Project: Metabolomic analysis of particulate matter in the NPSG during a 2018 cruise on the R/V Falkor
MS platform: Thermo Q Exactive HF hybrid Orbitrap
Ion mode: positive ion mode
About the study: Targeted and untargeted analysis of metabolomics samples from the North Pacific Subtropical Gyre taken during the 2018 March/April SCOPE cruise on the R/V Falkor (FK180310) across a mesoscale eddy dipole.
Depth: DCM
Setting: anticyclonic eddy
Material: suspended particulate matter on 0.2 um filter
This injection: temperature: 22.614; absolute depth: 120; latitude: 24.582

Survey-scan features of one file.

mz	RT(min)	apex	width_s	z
104.071	10.18	7.9e5	47	-
62.061	10.27	4.7e6	93	-
88.076	10.27	4.0e5	214	-
171.113	10.34	3.7e5	215	-
312.041	10.36	5.8e5	80	-
137.096	10.36	2.9e5	514	-
115.076	10.39	3.0e5	560	-
353.056	10.63	6.3e5	26	-
130.050	10.77	9.3e5	13	1
148.061	10.78	4.1e6	14	1
84.045	10.78	6.2e5	15	-
372.191	10.93	6.4e5	12	-
166.065	11.09	2.5e6	208	1
83.015	11.15	3.5e5	208	-
198.040	11.25	2.8e5	70	-
122.007	11.63	4.7e5	204	-
141.051	12.31	5.6e6	211	-
143.049	12.31	8.2e5	210	-
158.015	12.31	4.4e5	205	-
100.025	12.51	1.9e6	209	-
102.022	12.60	3.0e5	209	-
197.009	12.63	5.2e5	204	-
166.046	12.69	1.0e6	207	-
155.982	12.71	4.1e5	170	1
141.006	12.71	3.5e5	4	-
284.004	13.00	3.8e5	9	-
224.979	13.00	3.3e5	6	-
204.995	13.09	1.4e6	50	-
223.005	13.09	4.2e5	45	-
370.939	13.10	2.9e5	23	-
161.971	13.12	3.4e5	48	-
137.983	13.13	4.6e5	37	-
294.975	13.15	1.1e6	28	1
94.546	13.15	5.4e5	266	-
248.022	13.16	6.3e6	22	-
391.958	13.16	5.3e6	28	1
94.046	13.16	4.5e6	792	-
695.914	13.16	2.6e6	21	1
317.991	13.16	2.4e6	33	1
593.004	13.16	2.0e6	17	1
230.995	13.16	1.6e6	22	-
368.943	13.16	1.1e6	23	1
420.901	13.16	8.3e5	37	1
481.904	13.16	6.2e5	23	-
250.018	13.16	5.8e5	22	-
223.977	13.16	3.6e5	57	-
133.028	13.18	1.5e7	24	-
465.926	13.18	9.7e6	24	1
202.997	13.18	9.2e6	51	1
276.965	13.18	6.0e6	36	1
350.932	13.18	3.8e6	29	1
580.920	13.18	3.1e6	22	1
363.016	13.18	2.8e6	19	-
221.008	13.18	2.7e6	45	1
478.010	13.18	2.1e6	18	1
707.998	13.18	1.3e6	17	1
494.869	13.18	1.2e6	29	1
292.942	13.18	1.1e6	34	-
810.908	13.18	1.0e6	19	1
366.910	13.18	8.6e5	27	-
367.959	13.18	7.8e5	23	-
135.024	13.18	7.6e5	24	-
338.342	13.18	7.6e5	471	-
822.992	13.18	7.6e5	13	1
448.899	13.18	6.4e5	23	1
293.991	13.18	5.6e5	28	1
252.965	13.18	5.6e5	28	1
365.011	13.18	3.6e5	18	-
251.991	13.18	3.4e5	58	-
469.918	13.18	3.1e5	25	-
95.044	13.19	6.8e5	519	-
333.969	13.19	4.2e5	29	-
596.898	13.19	3.6e5	23	-
470.883	13.25	2.8e5	35	-
282.279	13.28	3.7e5	331	-
94.546	13.33	5.1e5	51	-
250.988	13.34	1.6e7	58	-
244.024	13.34	9.3e6	49	1
144.982	13.34	2.3e6	662	1
118.087	13.34	1.5e6	646	-
265.004	13.34	1.2e6	56	-
218.975	13.34	1.2e6	50	-
260.001	13.34	1.0e6	46	-
353.936	13.34	9.3e5	114	-
111.092	13.34	8.3e5	4	-
227.128	13.34	4.3e5	89	-
355.935	13.34	4.2e5	91	-
183.102	13.34	3.7e5	510	1
132.102	13.34	3.3e5	190	-
292.014	13.34	2.9e5	57	-
268.015	13.45	1.1e6	57	-
384.934	13.57	3.6e5	55	1
224.979	13.69	3.5e5	43	1
123.081	13.71	1.3e6	586	-
242.977	13.71	3.1e5	49	-
169.086	13.72	6.6e5	586	-
95.086	13.72	3.9e5	618	-
121.102	13.79	2.7e5	533	-
269.035	13.85	3.3e5	211	-
296.046	13.86	2.3e6	256	-
312.041	13.86	4.4e5	203	-
109.102	13.88	3.1e5	620	-
94.546	14.12	3.7e5	408	-
182.032	14.40	6.4e5	364	-
72.081	15.10	4.3e5	412	-
181.031	15.13	2.5e6	371	-
84.012	15.38	4.1e5	396	-
225.021	15.55	5.6e5	370	1
61.040	15.63	7.8e5	638	-
140.004	15.64	3.8e5	372	-
83.015	16.02	3.5e5	395	-
183.029	16.07	7.1e5	373	-
142.052	16.36	6.9e5	402	-
239.022	16.42	4.3e5	305	-
199.042	16.43	5.0e5	370	-
313.001	16.43	4.6e5	370	-
175.119	16.71	5.5e5	37	-
82.014	17.32	2.2e6	397	-
158.015	17.44	4.3e5	370	-
155.982	17.68	6.1e5	363	-
139.018	18.19	3.2e6	381	-
180.045	18.19	3.1e5	380	-
166.046	18.22	1.0e6	395	-
197.009	18.64	7.3e5	370	-
88.076	18.75	3.2e5	128	-
97.992	19.21	3.2e6	380	-
151.035	19.38	6.6e5	380	-
87.092	19.47	4.7e5	462	-
100.025	19.50	2.8e6	380	-
102.022	19.50	4.5e5	379	-
101.026	19.65	3.9e5	341	-
118.035	19.65	3.5e5	285	-
116.002	19.91	2.9e5	301	-
163.033	20.07	4.8e5	27	-
94.546	20.07	2.9e5	26	-
122.007	20.11	4.2e6	30	1
96.958	20.11	7.4e5	30	-
137.984	20.13	6.4e5	27	-
244.935	20.14	4.1e5	21	-
203.956	20.14	4.1e5	26	-
161.999	20.17	3.6e5	38	-
136.950	20.19	5.5e5	33	-
120.973	20.20	4.4e6	44	-
162.929	20.20	1.2e6	41	-
284.927	20.20	4.7e5	22	-
186.944	20.24	8.9e6	46	1
227.937	20.24	8.1e5	48	-
122.970	20.24	6.3e5	26	-
121.973	20.24	5.8e5	38	-
350.899	20.24	3.3e5	23	1
416.871	20.26	3.0e5	25	-
160.965	20.27	3.1e5	39	-
202.922	20.29	2.1e6	43	-
122.097	20.29	1.2e6	80	-
228.934	20.29	9.9e5	52	-
266.929	20.29	2.7e5	40	-
188.942	20.32	1.2e6	46	-
94.547	20.32	2.8e5	22	-
292.908	20.33	6.9e6	52	1
226.937	20.33	6.6e6	46	-
214.090	20.33	1.5e6	402	-
424.852	20.33	7.4e5	30	-
272.970	20.33	5.0e5	55	-
440.830	20.33	2.8e5	42	-
358.880	20.35	4.7e6	61	1
398.873	20.35	2.4e6	66	-
268.893	20.35	1.4e6	47	-
332.901	20.35	9.7e5	58	-
252.917	20.35	6.4e5	55	-
242.914	20.36	3.2e5	36	-
102.034	20.39	3.8e5	266	-
308.886	20.41	9.5e5	45	-
414.850	20.41	4.0e5	61	-
374.858	20.42	8.8e5	56	-
530.815	20.44	1.5e6	35	-
465.846	20.44	5.5e5	42	-
94.546	20.45	3.5e5	11	-
334.865	20.45	3.2e5	42	-
118.087	20.48	1.2e6	52	-
504.837	20.48	5.1e5	68	-
94.546	20.51	4.5e5	9	-
464.845	20.53	2.9e6	64	-
399.874	20.53	4.3e5	42	-
100.025	20.54	4.4e5	27	-
546.794	20.56	3.5e5	59	-
60.045	20.59	2.7e5	37	-
532.814	20.62	2.9e5	76	-
74.097	20.63	5.6e5	38	-
372.894	20.66	4.6e5	43	-
400.870	20.69	3.9e5	47	-
676.774	20.71	6.0e5	62	-
94.546	20.74	4.0e5	11	-
570.810	20.77	1.4e6	57	1
531.817	20.77	4.2e5	46	-
94.546	20.78	3.4e5	4	-
82.538	20.80	6.5e5	62	-
466.856	20.80	3.8e5	15	-
60.045	20.80	2.8e5	50	-
613.838	20.83	2.9e5	5	-
94.546	20.93	4.0e5	13	-
62.061	20.96	2.0e6	31	-
480.821	20.96	3.4e5	62	-
184.920	21.00	9.2e5	41	-
146.926	21.00	4.7e5	36	-
718.835	21.03	3.2e5	36	-
502.838	21.05	3.9e5	36	-
699.797	21.05	3.2e5	32	-
710.821	21.05	2.9e5	7	-
102.034	21.09	3.4e5	34	-
528.888	21.11	5.4e5	48	-
609.834	21.12	2.9e5	39	-
312.892	21.14	3.8e5	41	-
862.813	21.15	1.3e6	47	-
169.980	21.15	9.7e5	65	-
843.805	21.15	4.2e5	30	-
624.330	21.15	2.7e5	19	-
782.776	21.16	1.6e6	35	-
341.886	21.18	1.8e6	60	-
804.759	21.18	1.6e6	34	1
382.879	21.18	6.6e5	47	-
812.305	21.18	6.3e5	23	-
209.973	21.18	4.8e5	35	-
885.797	21.18	4.6e5	36	-
615.814	21.18	3.6e5	8	-
857.737	21.18	2.7e5	10	-
811.803	21.19	2.5e6	35	-
826.739	21.19	1.3e6	30	-
831.813	21.19	1.0e6	35	-
553.814	21.19	6.9e5	41	-
724.817	21.19	4.2e5	35	-
686.832	21.19	4.0e5	20	-
550.870	21.19	3.9e5	39	-
750.304	21.19	3.2e5	30	-
656.834	21.19	2.9e5	36	-
526.834	21.21	4.6e5	36	-
404.887	21.22	5.0e5	52	-
128.576	21.22	4.6e5	21	-
94.546	21.22	4.4e5	14	-
866.760	21.22	4.0e5	18	-
647.782	21.22	4.0e5	23	-
480.857	21.22	3.6e5	42	-
603.819	21.24	8.9e5	48	-
759.323	21.24	7.6e5	34	-
95.044	21.24	5.6e5	62	-
835.757	21.24	4.2e5	29	-
708.313	21.24	3.5e5	29	-
748.332	21.24	3.5e5	22	-
561.830	21.25	7.6e5	33	-
611.869	21.25	4.9e5	39	-
648.821	21.25	4.0e5	42	-
582.339	21.25	2.9e5	24	-
236.072	21.25	2.7e5	27	-
358.919	21.27	4.1e6	67	-
592.803	21.27	3.2e6	48	-
864.784	21.27	1.5e6	29	1
844.775	21.27	1.1e6	35	-
403.886	21.27	8.4e5	56	-
594.802	21.27	6.6e5	19	-
689.774	21.27	4.4e5	17	-
870.702	21.27	3.9e5	26	-
382.905	21.27	3.9e5	54	-
408.869	21.27	3.2e5	57	-
560.358	21.27	2.7e5	32	-
420.867	21.28	3.3e6	55	-
381.904	21.28	6.3e5	65	-
834.286	21.28	3.0e5	30	-
873.805	21.31	7.3e5	35	1
396.875	21.31	3.9e5	40	-
757.789	21.31	2.8e5	11	-
832.314	21.31	2.7e5	15	-
64.017	21.33	1.5e7	38	-
380.900	21.33	1.1e7	66	-
464.883	21.33	1.1e7	60	-
822.794	21.33	3.3e6	41	1
884.795	21.33	3.1e6	41	-
853.794	21.33	2.2e6	33	1
442.901	21.33	2.1e6	60	-
105.043	21.33	1.2e6	6	-
742.757	21.33	1.1e6	35	-
875.776	21.33	7.9e5	28	-
740.784	21.33	5.7e5	23	-
104.009	21.33	4.6e5	47	-
314.903	21.34	5.6e6	61	-
634.820	21.34	1.1e6	32	-
605.793	21.34	9.0e5	30	-
675.341	21.34	8.4e5	22	-
656.802	21.34	8.3e5	33	-
549.869	21.34	8.2e5	47	-
843.305	21.34	7.5e5	10	-
487.868	21.34	7.3e5	35	-
728.323	21.34	6.6e5	37	-
855.766	21.34	5.7e5	12	-
759.823	21.34	5.3e5	32	-
815.748	21.34	4.7e5	23	-
779.834	21.34	4.7e5	23	-
886.765	21.34	4.5e5	19	-
602.349	21.34	4.2e5	27	2
444.855	21.34	3.6e5	11	-
651.825	21.34	3.6e5	23	-
659.778	21.34	3.3e5	30	1
670.803	21.34	3.1e5	33	-
697.822	21.34	2.9e5	24	-
761.795	21.34	2.9e5	18	-
380.875	21.36	2.8e7	59	-
446.846	21.36	1.9e7	55	1
424.865	21.36	1.3e7	57	1
632.848	21.36	9.9e6	55	-
716.830	21.36	8.7e6	48	1
592.829	21.36	5.1e6	49	-
676.811	21.36	4.9e6	46	-
614.812	21.36	4.4e6	36	-
530.831	21.36	4.3e6	34	-
636.794	21.36	3.9e6	34	-
674.839	21.36	3.3e6	36	-
601.848	21.36	2.3e6	35	1
275.914	21.36	2.2e6	65	-
612.838	21.36	1.9e6	32	-
780.802	21.36	1.8e6	27	-
663.848	21.36	1.7e6	48	-
581.838	21.36	1.6e6	30	-
707.812	21.36	1.5e6	29	-
559.856	21.36	1.4e6	33	-
833.785	21.36	1.2e6	29	-
528.856	21.36	1.1e6	11	-
550.838	21.36	9.2e5	34	-
519.839	21.36	8.9e5	21	-
499.828	21.36	7.1e5	31	-
854.296	21.36	6.4e5	16	-
435.856	21.36	6.4e5	21	-
739.814	21.36	5.5e5	33	-
477.844	21.36	5.2e5	7	-
781.304	21.36	5.2e5	24	-
777.798	21.36	4.3e5	31	-
770.814	21.36	4.2e5	33	-
393.864	21.36	4.0e5	11	-
466.857	21.36	3.8e5	11	-
700.766	21.36	3.6e5	20	-
837.729	21.36	3.5e5	20	-
613.340	21.36	3.1e5	17	-
622.359	21.36	3.0e5	17	-
127.970	21.36	3.0e5	19	-
455.865	21.36	2.9e5	8	-
643.839	21.37	2.9e6	34	-
396.849	21.37	1.2e6	41	-
687.802	21.37	9.9e5	29	-
342.887	21.37	9.2e5	57	-
709.784	21.37	7.3e5	21	-
465.887	21.37	6.2e5	59	-
666.322	21.37	4.5e5	19	2
413.860	21.37	3.4e5	11	-
846.748	21.37	3.2e5	16	-
792.295	21.37	2.9e5	24	-
696.853	21.38	2.9e5	35	-
813.775	21.40	7.0e5	27	-
487.843	21.40	5.8e5	33	-
572.807	21.40	4.6e5	18	-
517.865	21.40	4.5e5	11	-
554.815	21.40	4.2e5	23	-
812.804	21.40	4.1e5	17	-
102.975	21.40	3.5e5	11	-
677.312	21.40	3.1e5	18	-
662.816	21.40	2.9e5	18	-
877.748	21.40	2.8e5	9	-
234.918	21.41	1.1e8	67	1
274.910	21.41	9.0e7	66	-
570.847	21.41	8.7e6	55	-
800.812	21.41	6.3e6	46	1
252.928	21.41	5.5e6	65	-
758.821	21.41	3.0e6	34	-
778.831	21.41	3.0e6	57	-
358.893	21.41	2.5e6	57	-
354.895	21.41	2.2e6	59	-
696.821	21.41	2.1e6	33	-
720.776	21.41	2.0e6	46	-
705.839	21.41	1.7e6	39	-
760.794	21.41	1.7e6	35	-
541.820	21.41	1.4e6	32	-
791.794	21.41	1.2e6	26	-
698.766	21.41	1.1e6	34	-
539.847	21.41	1.1e6	47	-
633.851	21.41	1.0e6	35	-
497.856	21.41	1.0e6	12	-
718.802	21.41	9.9e5	26	-
645.811	21.41	9.2e5	21	-
770.314	21.41	8.5e5	26	-
717.332	21.41	8.2e5	30	-
801.314	21.41	7.2e5	29	2
398.886	21.41	6.1e5	35	-
686.332	21.41	5.9e5	11	-
793.766	21.41	5.6e5	25	-
678.776	21.41	5.2e5	26	-
739.313	21.41	4.7e5	17	-
697.322	21.41	4.6e5	20	-
488.869	21.41	3.8e5	47	-
655.331	21.41	3.8e5	28	-
746.798	21.41	3.3e5	18	-
128.954	21.43	4.2e8	72	1
168.946	21.43	5.3e7	71	1
62.982	21.43	5.3e7	67	-
340.882	21.43	4.7e7	60	-
